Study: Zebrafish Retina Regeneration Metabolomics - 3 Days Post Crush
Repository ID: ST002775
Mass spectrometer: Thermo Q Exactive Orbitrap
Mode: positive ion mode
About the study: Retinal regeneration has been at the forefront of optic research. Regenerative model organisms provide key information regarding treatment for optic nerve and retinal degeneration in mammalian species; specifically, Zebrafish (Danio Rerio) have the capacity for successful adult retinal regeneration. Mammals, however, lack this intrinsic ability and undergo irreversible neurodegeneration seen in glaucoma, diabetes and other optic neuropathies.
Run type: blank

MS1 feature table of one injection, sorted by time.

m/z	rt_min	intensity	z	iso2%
254.899	11.14	2.7e4	-	-
166.086	11.14	2.4e4	-	-
177.127	11.14	2.4e4	-	-
332.331	11.16	3.8e4	-	-
218.902	11.16	3.6e4	-	-
217.112	11.16	3.3e4	-	-
200.952	11.16	3.1e4	-	-
251.164	11.16	2.2e4	-	-
371.315	11.16	2.0e4	-	-
262.907	11.18	3.6e4	-	-
125.032	11.18	2.6e4	-	-
142.939	11.18	2.2e4	-	-
258.894	11.19	2.9e4	-	-
624.236	11.19	2.4e4	-	-
183.945	11.19	2.4e4	-	-
236.912	11.21	2.3e4	-	-
217.103	11.23	3.5e4	-	-
334.303	11.25	2.4e4	-	-
175.954	11.26	4.8e4	-	-
256.300	11.26	3.2e4	-	-
118.972	11.26	2.9e4	-	-
156.102	11.26	2.1e4	-	-
164.920	11.28	4.2e4	-	-
336.949	11.28	2.8e4	-	-
110.060	11.28	2.2e4	-	-
218.920	11.30	5.2e4	-	-
445.120	11.30	3.5e4	-	-
145.985	11.30	3.2e4	-	-
309.203	11.32	3.3e4	-	-
81.045	11.32	3.1e4	-	-
463.145	11.32	2.7e4	-	-
184.889	11.32	2.6e4	-	-
122.081	11.32	2.4e4	-	-
185.990	11.32	2.3e4	-	-
130.050	11.32	2.2e4	-	-
129.110	11.32	1.9e4	-	-
222.888	11.33	5.2e4	-	-
184.003	11.33	3.1e4	-	-
227.925	11.33	2.9e4	-	-
98.072	11.33	2.4e4	-	-
